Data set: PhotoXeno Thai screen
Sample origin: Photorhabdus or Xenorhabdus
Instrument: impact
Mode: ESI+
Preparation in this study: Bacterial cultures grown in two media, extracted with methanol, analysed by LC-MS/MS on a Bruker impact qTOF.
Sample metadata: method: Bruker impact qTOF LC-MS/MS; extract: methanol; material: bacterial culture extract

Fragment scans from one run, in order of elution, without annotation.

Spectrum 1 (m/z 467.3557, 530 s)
mass = [95.0840, 100.1107, 102.0662, 109.0996, 124.0797, 129.1048, 130.0865, 133.0858, 142.0888, 143.1164, 146.0932, 187.1086, 196.1379, 199.1794, 210.1491, 224.1617, 227.1738, 253.1522, 272.1690, 321.1317, 340.2571, 347.1707, 354.2740, 426.6991, 439.3327, 440.1532, 458.5077, 464.7762]
intensity = [34, 98, 69, 29, 78, 40, 22, 35, 22, 22, 33, 20, 29, 51, 100, 27, 21, 22, 20, 23, 38, 21, 29, 28, 21, 22, 21, 30]

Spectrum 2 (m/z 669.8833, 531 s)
mass = [129.1017, 133.0854, 172.1332, 182.1177, 187.1076, 200.1282, 239.1390, 253.1547, 257.1502, 270.1812, 271.1654, 328.2230, 329.1824, 329.2265, 342.2390, 356.2179, 357.2210, 370.2336, 371.2361, 460.2226, 469.3020, 470.3047, 570.3285, 570.8299, 571.3302, 582.3852, 660.8830, 669.8884]
intensity = [24, 10, 14, 11, 7, 23, 26, 23, 14, 7, 14, 39, 13, 7, 10, 100, 17, 30, 7, 10, 68, 17, 24, 14, 6, 7, 9, 11]

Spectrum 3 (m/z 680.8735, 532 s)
mass = [102.0666, 124.0797, 129.1016, 133.0854, 143.1172, 146.0931, 172.1329, 177.1120, 182.1170, 200.1281, 201.1250, 239.1391, 253.1541, 257.1496, 271.1654, 328.2229, 342.2391, 343.1984, 356.2181, 357.2219, 370.2338, 371.2360, 469.3018, 483.3174, 503.2751, 581.3190, 581.8207, 680.8776]
intensity = [24, 35, 31, 49, 16, 17, 28, 30, 19, 43, 15, 32, 57, 16, 41, 40, 30, 23, 90, 16, 100, 18, 52, 41, 16, 42, 21, 100]

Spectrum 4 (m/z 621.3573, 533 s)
mass = [99.0790, 102.0664, 117.0908, 124.0800, 129.1024, 131.0691, 133.0854, 144.0766, 146.0933, 155.0986, 166.0905, 168.1070, 177.1121, 188.1029, 190.1199, 199.1251, 200.1281, 210.1157, 212.1331, 221.1386, 232.1286, 239.1385, 265.1653, 328.2229, 356.2184, 357.2202, 370.2337, 469.3025]
intensity = [9, 73, 21, 73, 16, 9, 100, 19, 42, 28, 10, 19, 58, 12, 9, 20, 15, 9, 8, 23, 12, 12, 8, 12, 37, 10, 12, 23]

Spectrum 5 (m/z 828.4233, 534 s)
mass = [104.0517, 118.0676, 142.0857, 183.1488, 196.1328, 210.1491, 211.1438, 217.1364, 245.1318, 273.1235, 291.1339, 308.1968, 328.2231, 358.2157, 359.2184, 372.2314, 376.1689, 404.1635, 407.2649, 425.2757, 426.2790, 471.2999, 472.3027, 485.3152, 598.3989, 621.3405, 752.4321, 828.4285]
intensity = [8, 9, 9, 6, 11, 9, 9, 11, 15, 14, 6, 15, 17, 72, 9, 13, 5, 6, 18, 100, 23, 27, 6, 15, 15, 7, 6, 18]

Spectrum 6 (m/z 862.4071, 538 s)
mass = [104.0520, 120.0798, 172.1122, 195.1125, 201.1057, 217.1339, 229.1003, 245.1285, 249.1265, 273.1232, 291.1343, 326.1532, 346.1793, 347.1815, 392.1968, 397.2267, 420.1921, 425.2216, 426.2235, 438.2022, 443.2321, 444.2353, 445.2328, 590.2996, 655.3258, 673.3367, 834.4170, 862.4111]
intensity = [5, 23, 15, 4, 6, 4, 11, 5, 5, 19, 5, 15, 21, 4, 8, 4, 10, 17, 4, 4, 100, 23, 6, 5, 11, 7, 7, 16]

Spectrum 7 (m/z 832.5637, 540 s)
mass = [120.0800, 133.0851, 169.1338, 172.1122, 196.1318, 197.1291, 217.1375, 245.1312, 273.1231, 291.1342, 294.1813, 314.2073, 358.2167, 359.2174, 392.1967, 393.2497, 394.2529, 411.2602, 412.2633, 420.1923, 438.2027, 471.3006, 558.3276, 584.3836, 623.3554, 641.3624, 802.4465, 830.4399]
intensity = [20, 10, 5, 10, 5, 10, 5, 8, 17, 6, 17, 13, 28, 6, 7, 20, 5, 100, 26, 9, 5, 14, 6, 6, 9, 7, 6, 18]

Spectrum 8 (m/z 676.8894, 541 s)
mass = [99.0796, 102.0665, 113.0593, 117.0902, 124.0798, 131.0694, 133.0852, 134.0882, 144.0771, 146.0934, 155.0983, 157.1223, 166.0902, 168.1069, 175.0968, 177.1122, 188.1032, 190.1194, 199.1256, 210.1166, 221.1378, 232.1293, 239.1393, 243.1507, 265.1664, 328.2230, 356.2175, 469.3016]
intensity = [15, 38, 6, 21, 52, 10, 100, 6, 12, 22, 19, 16, 12, 17, 7, 52, 11, 10, 14, 7, 20, 6, 7, 9, 7, 7, 18, 10]

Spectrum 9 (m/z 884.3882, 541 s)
mass = [99.0799, 102.0662, 117.0894, 133.0852, 177.1126, 366.1456, 378.1506, 386.1358, 401.1517, 401.6533, 414.1781, 443.2314, 450.6859, 451.1881, 451.6868, 458.6718, 465.2144, 466.2185, 513.2137, 612.2812, 654.2894, 739.3259, 785.3264, 786.3301, 787.3300, 881.3867, 881.8860, 884.3922]
intensity = [1, 1, 1, 3, 1, 1, 1, 1, 1, 1, 1, 2, 8, 6, 2, 2, 4, 1, 1, 2, 2, 1, 10, 4, 1, 1, 1, 100]

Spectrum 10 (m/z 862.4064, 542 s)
mass = [104.0518, 120.0800, 172.1120, 195.1128, 201.1056, 229.1005, 245.1285, 249.1265, 273.1233, 291.1340, 326.1532, 346.1793, 392.1966, 397.2265, 420.1917, 425.2216, 426.2245, 438.2020, 443.2320, 444.2349, 445.2323, 590.3000, 655.3258, 656.3282, 673.3362, 834.4163, 835.4194, 862.4103]
intensity = [5, 19, 11, 4, 5, 8, 4, 4, 16, 4, 13, 18, 7, 4, 9, 18, 4, 4, 100, 24, 6, 6, 13, 5, 9, 11, 5, 28]

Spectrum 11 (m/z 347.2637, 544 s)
mass = [98.0934, 100.1112, 101.1154, 114.0896, 116.0677, 121.1000, 128.1063, 142.0845, 150.1299, 156.1024, 157.1368, 185.1660, 197.0913, 207.1497, 211.1531, 213.1627, 220.1734, 227.1759, 228.1769, 241.1954, 269.0820, 284.2188, 290.7285, 326.2442, 340.2574, 341.2589, 343.2994, 344.3398]
intensity = [6, 100, 9, 14, 11, 7, 7, 6, 8, 13, 14, 11, 8, 6, 7, 18, 6, 38, 7, 7, 7, 6, 19, 14, 28, 8, 8, 9]

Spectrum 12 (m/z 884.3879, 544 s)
mass = [102.0664, 117.0901, 120.0800, 124.0798, 133.0857, 144.0766, 146.0928, 177.1110, 366.1471, 401.1529, 401.6532, 414.1768, 443.2321, 450.6865, 451.1869, 451.6877, 458.6729, 459.1719, 465.2131, 466.2164, 513.2151, 612.2833, 613.2863, 654.2864, 785.3257, 786.3288, 787.3311, 884.3924]
intensity = [1, 1, 1, 1, 3, 1, 1, 1, 1, 1, 1, 2, 2, 7, 4, 1, 1, 1, 3, 1, 1, 2, 1, 1, 9, 4, 1, 100]

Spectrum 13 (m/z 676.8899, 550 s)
mass = [102.0665, 117.0897, 124.0802, 129.1016, 133.0853, 143.1171, 177.1122, 186.1486, 187.1069, 200.1284, 214.1440, 239.1387, 253.1545, 271.1650, 329.1826, 342.2384, 343.2419, 370.2335, 371.2358, 384.2496, 460.2225, 483.3175, 484.3199, 570.3292, 577.3361, 577.8378, 596.4003, 676.8969]
intensity = [7, 7, 8, 14, 15, 17, 8, 9, 7, 12, 13, 11, 27, 16, 10, 42, 8, 100, 20, 7, 8, 53, 14, 12, 10, 7, 7, 7]

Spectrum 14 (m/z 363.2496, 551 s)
mass = [95.0841, 100.1116, 104.0513, 107.0850, 114.0907, 118.0686, 120.0784, 129.1025, 135.1162, 150.0637, 156.1023, 195.0619, 196.0839, 220.0891, 227.1740, 243.1620, 245.1322, 282.2112, 320.6751, 321.1738, 329.6781, 330.1834, 330.6853, 338.6861, 341.1898, 343.2968, 344.2549, 359.6740]
intensity = [29, 82, 19, 18, 33, 25, 16, 16, 25, 16, 16, 15, 21, 24, 15, 45, 24, 15, 32, 16, 100, 37, 16, 71, 16, 20, 17, 22]

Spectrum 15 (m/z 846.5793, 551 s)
mass = [118.0678, 120.0800, 142.0858, 172.1122, 183.1492, 196.1329, 210.1487, 211.1448, 217.1362, 245.1309, 273.1235, 308.1972, 328.2229, 358.2159, 359.2192, 372.2314, 392.1972, 407.2651, 420.1919, 425.2756, 426.2789, 437.1941, 471.2991, 485.3155, 598.3992, 637.3695, 816.4615, 844.4565]
intensity = [7, 24, 8, 13, 9, 7, 12, 11, 12, 15, 18, 15, 20, 59, 11, 18, 8, 20, 9, 100, 27, 6, 11, 22, 13, 10, 8, 16]

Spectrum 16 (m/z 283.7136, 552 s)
mass = [191.0855, 192.0931, 193.0967, 202.0772, 203.0849, 204.0914, 205.1004, 220.0884, 221.0924, 235.1114, 263.1072]
intensity = [6, 39, 9, 3, 15, 7, 19, 100, 22, 13, 4]

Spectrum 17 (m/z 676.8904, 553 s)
mass = [133.0854, 143.1172, 171.1127, 172.1331, 177.1123, 182.1175, 187.1075, 200.1282, 253.1546, 254.1578, 271.1650, 272.1684, 329.1823, 342.2386, 343.2416, 370.2334, 371.2367, 460.2224, 483.3174, 484.3207, 541.8177, 577.3363, 577.8377, 578.3382, 596.4006, 667.8911, 668.3931, 676.8961]
intensity = [6, 11, 4, 6, 4, 11, 5, 11, 70, 9, 43, 6, 9, 31, 6, 100, 18, 6, 50, 12, 6, 19, 10, 5, 7, 5, 4, 8]

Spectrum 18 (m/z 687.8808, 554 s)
mass = [99.0795, 102.0664, 117.0905, 124.0796, 133.0854, 143.1172, 146.0934, 155.0985, 157.1223, 166.0899, 168.1066, 177.1121, 182.1165, 199.1252, 200.1278, 221.1382, 253.1547, 271.1650, 342.2386, 370.2337, 371.2363, 483.3177, 484.3210, 503.2761, 552.8092, 588.3281, 588.8300, 687.8847]
intensity = [17, 51, 18, 52, 100, 20, 36, 26, 11, 13, 13, 57, 14, 15, 16, 17, 78, 47, 34, 95, 23, 42, 12, 20, 16, 25, 18, 72]

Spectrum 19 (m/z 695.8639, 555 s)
mass = [99.0790, 102.0663, 113.0590, 115.0744, 117.0905, 124.0800, 131.0696, 133.0854, 134.0890, 144.0760, 146.0932, 155.0985, 157.1221, 166.0901, 168.1070, 177.1124, 178.1158, 188.1030, 190.1200, 199.1245, 210.1171, 212.1331, 221.1386, 232.1300, 243.1514, 265.1648, 384.2509, 695.8700]
intensity = [21, 48, 7, 9, 21, 58, 9, 100, 8, 11, 34, 22, 16, 10, 18, 49, 4, 8, 9, 12, 6, 4, 20, 5, 10, 8, 5, 100]

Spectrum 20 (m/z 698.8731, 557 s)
mass = [99.0793, 102.0666, 113.0595, 115.0742, 117.0902, 124.0798, 131.0693, 133.0854, 134.0878, 144.0766, 146.0933, 155.0980, 157.1219, 166.0903, 168.1069, 175.0961, 177.1124, 188.1031, 190.1198, 199.1256, 210.1163, 221.1385, 232.1297, 265.1651, 695.8708, 696.3733, 696.8726, 698.8777]
intensity = [14, 39, 7, 8, 29, 53, 9, 100, 6, 19, 26, 19, 14, 20, 18, 8, 52, 15, 10, 11, 9, 15, 11, 8, 55, 42, 24, 35]

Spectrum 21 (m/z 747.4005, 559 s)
mass = [102.0664, 117.0900, 120.0803, 124.0799, 133.0852, 144.0761, 146.0934, 166.0901, 177.1121, 183.1493, 211.1443, 231.1125, 231.1704, 245.1284, 273.1236, 274.1262, 291.1342, 328.2229, 329.2271, 392.1975, 420.1916, 421.1938, 438.2014, 475.2909, 540.3183, 558.3278, 719.4096, 747.4058]
intensity = [17, 14, 76, 23, 48, 11, 14, 13, 22, 40, 40, 12, 11, 11, 71, 15, 16, 100, 21, 34, 58, 12, 20, 17, 12, 24, 13, 37]

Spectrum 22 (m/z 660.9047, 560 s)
mass = [99.0794, 102.0666, 117.0903, 124.0799, 129.1011, 133.0852, 144.0761, 146.0936, 155.0994, 166.0903, 168.1068, 177.1121, 188.1036, 190.1202, 199.1247, 200.1288, 210.1162, 221.1382, 232.1293, 239.1388, 253.1541, 254.1434, 328.2225, 356.2181, 357.2202, 370.2335, 469.3012, 561.3510]
intensity = [9, 40, 30, 47, 11, 100, 15, 28, 16, 15, 15, 46, 13, 9, 14, 10, 11, 16, 7, 10, 12, 8, 12, 32, 8, 15, 21, 9]

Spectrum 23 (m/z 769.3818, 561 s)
mass = [100.1112, 102.0664, 113.0589, 117.0899, 124.0795, 131.0698, 133.0853, 144.0767, 146.0933, 155.0989, 157.1210, 166.0895, 168.1079, 177.1126, 188.1027, 199.1298, 210.1155, 219.1235, 221.1385, 258.2776, 279.8189, 355.3333, 414.1745, 557.2378, 558.2315, 670.3240, 671.3175, 769.3869]
intensity = [3, 15, 5, 12, 31, 5, 50, 14, 17, 5, 4, 10, 5, 21, 6, 3, 4, 3, 5, 4, 3, 3, 4, 3, 3, 10, 5, 100]

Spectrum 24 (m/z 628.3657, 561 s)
mass = [102.0661, 111.0714, 117.0907, 124.0799, 129.1012, 131.0694, 133.0854, 144.0759, 146.0935, 155.0990, 166.0900, 168.1068, 177.1125, 188.1038, 190.1209, 199.1252, 210.1157, 221.1375, 232.1292, 243.1516, 243.1824, 253.1544, 254.2478, 265.1637, 271.1650, 342.2379, 370.2346, 483.3161]
intensity = [57, 7, 21, 63, 51, 6, 100, 19, 33, 22, 17, 20, 52, 14, 7, 9, 11, 18, 8, 10, 30, 19, 7, 9, 12, 5, 13, 7]

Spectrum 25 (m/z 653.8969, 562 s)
mass = [102.0663, 113.0582, 115.0735, 117.0906, 124.0796, 131.0705, 133.0854, 134.0885, 144.0767, 146.0930, 155.0979, 166.0898, 168.1063, 175.0972, 177.1123, 188.1043, 190.1211, 199.1259, 210.1171, 221.1384, 225.1239, 232.1271, 243.1340, 254.1414, 265.1633, 314.2069, 342.2009, 455.2856]
intensity = [54, 6, 5, 25, 65, 8, 100, 5, 16, 36, 18, 18, 21, 5, 53, 11, 11, 14, 8, 19, 13, 5, 14, 8, 7, 8, 20, 13]

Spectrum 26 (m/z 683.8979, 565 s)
mass = [102.0663, 117.0906, 124.0800, 133.0852, 144.0759, 146.0938, 155.0991, 166.0901, 168.1080, 175.0961, 175.1329, 177.1122, 188.1027, 190.1205, 199.1250, 221.1392, 253.1544, 265.1638, 271.1653, 342.2395, 370.2336, 371.2372, 384.2495, 483.3170, 484.3193, 584.3446, 584.8452, 683.9041]
intensity = [40, 44, 48, 100, 14, 38, 20, 17, 19, 8, 9, 63, 9, 14, 16, 25, 40, 10, 21, 22, 64, 16, 12, 31, 12, 13, 8, 11]

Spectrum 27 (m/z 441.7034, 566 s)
mass = [100.1098, 120.0801, 162.0931, 163.1008, 190.0860, 225.1287, 297.2435, 297.7343, 326.1347, 336.1347, 360.1665, 360.6656, 369.1710, 369.6737, 372.1725, 378.6750, 383.1671, 392.1737, 392.6753, 393.1748, 412.6979, 420.1971, 432.7005, 432.8443, 433.2050, 434.7108, 436.3420, 441.7075]
intensity = [1, 8, 3, 1, 1, 1, 2, 1, 2, 3, 2, 1, 13, 4, 1, 1, 2, 25, 11, 3, 1, 1, 1, 1, 1, 2, 1, 100]

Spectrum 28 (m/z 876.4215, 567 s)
mass = [120.0802, 126.0552, 133.0859, 172.1122, 201.1066, 229.1002, 245.1292, 273.1235, 287.1395, 326.1537, 346.1790, 360.1951, 392.1975, 420.1924, 425.2232, 425.2766, 434.2084, 439.2367, 443.2318, 444.2336, 449.6935, 450.1945, 457.2481, 458.2504, 655.3264, 669.3428, 848.4294, 876.4272]
intensity = [43, 9, 9, 21, 8, 16, 9, 17, 14, 27, 15, 10, 10, 14, 16, 9, 9, 18, 81, 19, 11, 7, 100, 27, 10, 13, 8, 29]

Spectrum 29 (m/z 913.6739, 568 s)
mass = [100.1111, 102.0663, 113.0579, 120.0785, 124.0806, 133.0857, 157.1222, 168.1080, 177.1125, 187.1696, 190.1191, 196.1336, 199.1426, 210.1472, 213.1593, 231.1709, 312.2294, 326.2427, 327.2487, 340.2626, 425.2768, 439.3279, 439.3695, 440.3341, 552.4096, 553.4191, 679.5133, 844.4486]
intensity = [14, 14, 8, 6, 8, 46, 13, 7, 16, 6, 8, 20, 8, 15, 20, 6, 6, 100, 39, 6, 23, 43, 9, 11, 20, 12, 12, 13]

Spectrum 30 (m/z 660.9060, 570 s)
mass = [99.0791, 102.0665, 115.0741, 117.0904, 124.0798, 131.0695, 133.0853, 134.0887, 144.0768, 146.0931, 155.0984, 157.1220, 166.0899, 168.1070, 175.0954, 177.1122, 188.1035, 190.1205, 199.1255, 210.1155, 221.1380, 232.1288, 239.1389, 243.1514, 265.1645, 328.2228, 356.2182, 469.3027]
intensity = [21, 48, 8, 24, 50, 10, 100, 6, 14, 29, 20, 14, 14, 18, 5, 50, 11, 9, 13, 6, 19, 6, 5, 7, 10, 7, 20, 13]

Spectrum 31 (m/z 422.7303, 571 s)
mass = [100.1110, 120.0800, 121.0830, 162.0914, 163.0946, 166.0529, 183.1495, 190.0860, 210.1479, 211.1434, 224.1653, 231.1702, 234.1832, 241.1914, 249.1958, 254.2466, 273.1239, 285.2421, 286.2462, 297.7333, 298.2350, 308.1963, 328.2236, 340.2594, 354.2745, 361.2829, 361.7864, 420.1916]
intensity = [66, 100, 8, 38, 6, 5, 8, 12, 5, 8, 7, 5, 19, 8, 13, 5, 14, 43, 4, 25, 12, 6, 10, 14, 10, 20, 8, 6]

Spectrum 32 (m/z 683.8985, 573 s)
mass = [102.0664, 117.0901, 124.0798, 133.0852, 144.0760, 146.0932, 155.0986, 166.0902, 168.1066, 177.1118, 214.1440, 221.1380, 253.1547, 267.1703, 271.1654, 285.1810, 342.2378, 356.2541, 370.2336, 384.2487, 385.2523, 483.3161, 497.3326, 498.3351, 577.3365, 679.8841, 680.3862, 683.8996]
intensity = [36, 30, 49, 83, 16, 27, 18, 16, 13, 53, 13, 22, 53, 48, 31, 28, 14, 34, 34, 100, 23, 21, 58, 14, 14, 26, 14, 16]

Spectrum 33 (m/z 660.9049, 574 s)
mass = [102.0662, 117.0900, 124.0798, 133.0854, 143.1173, 144.0765, 146.0930, 155.0983, 166.0902, 168.1068, 177.1122, 182.1171, 188.1032, 190.1196, 199.1253, 200.1285, 221.1379, 253.1546, 254.1554, 271.1650, 329.1814, 342.2384, 370.2336, 371.2362, 469.3017, 470.3047, 561.3503, 561.8525]
intensity = [46, 25, 54, 100, 17, 14, 33, 22, 15, 14, 56, 15, 13, 11, 14, 15, 20, 85, 12, 49, 13, 29, 99, 22, 63, 15, 24, 16]

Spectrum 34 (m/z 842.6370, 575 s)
mass = [100.1109, 120.0800, 172.1119, 183.1493, 199.1801, 210.1488, 211.1447, 224.1645, 227.1754, 245.1289, 273.1235, 308.1970, 328.2236, 340.2592, 341.2629, 354.2753, 392.1965, 407.2650, 408.2678, 420.1917, 425.2756, 426.2788, 467.3588, 468.3623, 594.4584, 637.3694, 655.3788, 816.4611]
intensity = [16, 20, 9, 5, 5, 9, 8, 9, 8, 5, 16, 16, 15, 59, 12, 21, 8, 21, 6, 10, 100, 22, 31, 8, 10, 9, 5, 6]

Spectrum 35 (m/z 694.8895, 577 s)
mass = [102.0664, 115.0740, 117.0901, 124.0801, 133.0848, 144.0766, 146.0932, 155.0985, 166.0898, 168.1073, 175.0973, 175.1327, 177.1125, 188.1033, 190.1196, 221.1387, 253.1546, 267.1706, 271.1662, 285.1805, 356.2555, 384.2486, 385.2529, 497.3333, 503.2752, 559.8152, 588.3300, 694.8922]
intensity = [42, 12, 47, 45, 100, 18, 27, 21, 23, 12, 11, 11, 47, 20, 9, 16, 28, 37, 16, 9, 15, 50, 17, 25, 10, 9, 8, 52]

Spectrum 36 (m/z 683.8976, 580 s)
mass = [102.0664, 117.0906, 124.0798, 133.0853, 144.0770, 146.0930, 155.0987, 166.0901, 168.1071, 177.1122, 188.1034, 199.1250, 221.1379, 253.1547, 267.1700, 271.1653, 285.1808, 356.2544, 370.2343, 384.2495, 385.2536, 483.3179, 497.3328, 498.3363, 584.3443, 679.8846, 680.3842, 680.8863]
intensity = [50, 27, 54, 100, 15, 32, 19, 10, 22, 43, 11, 12, 18, 38, 29, 23, 12, 25, 23, 73, 16, 11, 44, 12, 11, 29, 17, 12]

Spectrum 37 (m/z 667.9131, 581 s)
mass = [102.0664, 117.0903, 124.0798, 133.0854, 143.1174, 144.0760, 146.0931, 155.0984, 166.0898, 168.1070, 172.1328, 177.1122, 182.1177, 188.1034, 200.1281, 221.1384, 253.1547, 254.1570, 271.1656, 329.1825, 342.2387, 370.2337, 371.2367, 483.3172, 484.3199, 568.3578, 568.8591, 667.9169]
intensity = [37, 15, 38, 69, 15, 9, 21, 13, 9, 13, 10, 35, 15, 8, 13, 11, 75, 14, 47, 12, 32, 100, 20, 41, 10, 19, 10, 8]

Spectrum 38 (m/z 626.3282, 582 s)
mass = [99.0795, 102.0664, 111.0728, 113.0588, 115.0742, 117.0902, 124.0798, 131.0692, 133.0854, 134.0899, 144.0759, 146.0935, 155.0993, 157.1217, 159.1019, 166.0905, 168.1072, 177.1118, 178.1159, 188.1029, 199.1259, 210.1168, 221.1383, 254.1432, 265.1674, 598.3391, 626.3338]
intensity = [5, 37, 2, 3, 4, 11, 34, 6, 52, 2, 10, 13, 6, 2, 2, 6, 5, 19, 2, 4, 2, 3, 3, 2, 2, 3, 100]

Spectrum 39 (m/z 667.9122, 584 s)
mass = [99.0794, 102.0665, 115.0744, 117.0902, 124.0799, 133.0853, 144.0763, 146.0932, 155.0984, 157.1222, 166.0901, 168.1066, 177.1122, 188.1029, 190.1199, 199.1249, 200.1275, 210.1160, 221.1379, 232.1292, 253.1546, 265.1649, 271.1651, 342.2383, 370.2335, 371.2356, 483.3169, 568.3587]
intensity = [19, 44, 9, 30, 54, 100, 19, 35, 23, 16, 18, 19, 56, 14, 9, 14, 8, 10, 18, 9, 30, 8, 20, 15, 50, 12, 27, 12]

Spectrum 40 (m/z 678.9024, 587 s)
mass = [99.0791, 102.0663, 115.0749, 117.0901, 124.0796, 131.0693, 133.0851, 134.0889, 144.0763, 146.0934, 155.0986, 157.1219, 166.0898, 168.1066, 175.0967, 175.1322, 177.1117, 188.1031, 190.1197, 199.1257, 210.1160, 221.1387, 232.1304, 253.1548, 254.1433, 265.1643, 370.2337, 678.9083]
intensity = [22, 43, 8, 39, 60, 8, 100, 8, 20, 38, 22, 15, 21, 16, 7, 8, 60, 19, 12, 11, 9, 21, 8, 7, 7, 8, 17, 15]

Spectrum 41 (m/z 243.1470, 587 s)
mass = [95.0832, 98.0581, 104.0129, 104.9801, 105.0447, 105.0669, 109.9900, 114.0194, 120.0785, 122.0839, 123.0206, 124.0240, 126.0895, 128.0858, 137.9460, 142.0316, 154.0203, 154.0741, 155.0652, 163.1239, 164.1064, 168.0625, 181.0804, 188.0511, 196.0988, 217.1355, 222.1929, 241.1702]
intensity = [26, 100, 14, 16, 15, 27, 19, 16, 77, 12, 12, 18, 12, 18, 15, 17, 15, 28, 16, 34, 18, 12, 13, 13, 20, 15, 15, 38]

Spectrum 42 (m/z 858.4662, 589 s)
mass = [100.1110, 120.0799, 126.0543, 172.1119, 197.1642, 225.1600, 245.1288, 273.1234, 291.1341, 308.1970, 322.2123, 342.2383, 354.2751, 392.1965, 393.2857, 420.1914, 421.2808, 422.2851, 425.2755, 438.2030, 439.2913, 440.2947, 586.3586, 651.3863, 669.3958, 830.4756, 831.4783, 858.4705]
intensity = [7, 21, 4, 12, 5, 7, 5, 16, 5, 4, 11, 14, 6, 7, 4, 10, 20, 4, 5, 4, 100, 23, 5, 9, 7, 7, 5, 22]

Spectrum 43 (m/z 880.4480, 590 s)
mass = [102.0665, 115.0741, 117.0901, 124.0803, 133.0853, 144.0766, 146.0944, 155.0974, 166.0898, 177.1123, 188.1034, 362.2039, 414.1793, 439.2911, 448.7174, 449.2152, 461.2732, 462.2805, 608.3404, 609.3433, 654.2894, 691.3816, 735.3810, 767.3694, 768.3734, 781.3862, 782.3884, 880.4510]
intensity = [2, 1, 1, 1, 6, 1, 2, 1, 1, 2, 1, 1, 1, 2, 2, 1, 3, 1, 2, 1, 1, 1, 1, 3, 2, 5, 2, 100]

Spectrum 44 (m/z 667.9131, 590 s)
mass = [99.0797, 102.0666, 115.0743, 117.0898, 124.0800, 129.1014, 133.0854, 144.0768, 146.0933, 155.0986, 166.0898, 168.1071, 175.1333, 177.1121, 188.1029, 190.1203, 199.1253, 210.1158, 221.1387, 239.1389, 243.1513, 253.1544, 342.2382, 356.2180, 370.2335, 371.2372, 469.3027, 483.3161]
intensity = [9, 50, 9, 30, 57, 7, 100, 16, 33, 22, 14, 15, 6, 55, 12, 7, 15, 6, 19, 8, 7, 9, 12, 11, 31, 8, 7, 15]

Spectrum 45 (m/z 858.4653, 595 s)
mass = [120.0800, 172.1121, 183.1491, 195.1130, 211.1443, 245.1281, 280.2018, 287.1391, 305.1490, 308.1970, 328.2233, 379.2697, 406.2130, 407.2649, 408.2692, 425.2755, 426.2789, 434.2070, 439.2914, 440.2957, 452.2178, 572.3434, 637.3701, 638.3726, 655.3816, 830.4767, 831.4795, 858.4701]
intensity = [19, 12, 6, 4, 9, 5, 4, 18, 5, 18, 16, 3, 7, 20, 4, 100, 23, 9, 17, 4, 4, 5, 12, 4, 8, 7, 4, 23]

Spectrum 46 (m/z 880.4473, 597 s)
mass = [99.0799, 102.0667, 115.0738, 117.0901, 124.0803, 133.0849, 146.0934, 155.0994, 157.1229, 166.0900, 168.1074, 177.1125, 188.1038, 221.1365, 348.1897, 425.2738, 428.1946, 447.2577, 448.7155, 449.2183, 594.3274, 668.3049, 677.3635, 767.3728, 781.3854, 782.3876, 783.3857, 880.4510]
intensity = [1, 2, 1, 2, 3, 6, 2, 1, 1, 1, 1, 2, 1, 1, 1, 1, 2, 2, 2, 1, 2, 1, 1, 1, 6, 2, 1, 100]

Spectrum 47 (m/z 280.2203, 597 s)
mass = [95.0839, 105.0329, 107.0854, 109.1005, 115.0532, 121.1008, 155.0611, 189.0686, 190.0768, 191.0853, 192.0929, 193.0975, 202.0770, 203.0849, 204.0932, 205.1002, 219.0809, 220.0882, 221.0912, 231.0820, 235.1127]
intensity = [4, 4, 5, 3, 8, 5, 3, 3, 9, 59, 82, 15, 16, 30, 16, 12, 7, 100, 20, 3, 9]

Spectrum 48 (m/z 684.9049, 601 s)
mass = [99.0794, 102.0665, 115.0748, 117.0903, 124.0797, 131.0700, 133.0854, 144.0765, 146.0933, 155.0985, 157.1220, 166.0899, 168.1065, 177.1122, 188.1035, 190.1197, 199.1248, 210.1161, 221.1389, 232.1290, 243.1515, 253.1545, 271.1657, 342.2398, 370.2335, 371.2358, 483.3177, 585.3514]
intensity = [14, 46, 8, 25, 51, 7, 100, 17, 35, 20, 8, 16, 17, 53, 10, 9, 13, 9, 16, 8, 8, 28, 16, 10, 31, 8, 15, 7]

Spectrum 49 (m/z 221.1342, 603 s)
mass = [95.0827, 99.0438, 102.9112, 103.0067, 103.0524, 105.0691, 115.0063, 117.9184, 120.0835, 121.0639, 130.0751, 134.0594, 134.9292, 134.9567, 140.0380, 141.0706, 146.0583, 149.0929, 164.9370, 166.0750, 187.0485, 189.0694, 190.0760, 191.0856, 192.0927, 193.0941, 202.0773, 204.0957]
intensity = [7, 6, 8, 6, 6, 9, 6, 8, 8, 23, 9, 7, 7, 6, 11, 6, 6, 6, 6, 7, 6, 6, 19, 100, 43, 8, 9, 12]

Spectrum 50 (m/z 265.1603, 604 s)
mass = [98.9832, 105.0349, 107.0852, 108.0518, 114.0898, 116.9836, 120.0436, 121.1011, 124.0359, 137.0596, 149.0821, 152.0717, 156.1146, 165.0716, 169.0678, 175.0643, 191.0876, 191.1091, 192.0929, 193.0975, 202.0774, 203.0853, 204.0905, 205.0988, 205.1976, 219.0768, 220.0892, 226.2564]
intensity = [100, 15, 22, 9, 10, 11, 20, 23, 11, 11, 10, 41, 10, 9, 9, 9, 27, 9, 49, 29, 9, 15, 10, 11, 10, 15, 32, 9]

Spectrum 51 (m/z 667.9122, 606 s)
mass = [102.0665, 117.0902, 124.0798, 133.0851, 143.1172, 144.0761, 146.0934, 155.0981, 172.1328, 177.1123, 182.1171, 200.1279, 221.1380, 253.1544, 254.1569, 271.1651, 329.1814, 342.2386, 370.2336, 371.2368, 442.2664, 483.3166, 484.3206, 532.8393, 568.3583, 568.8590, 596.4016, 667.9199]
intensity = [16, 10, 17, 31, 12, 6, 11, 6, 6, 16, 10, 11, 6, 70, 9, 45, 10, 28, 100, 21, 5, 51, 13, 6, 18, 12, 6, 8]
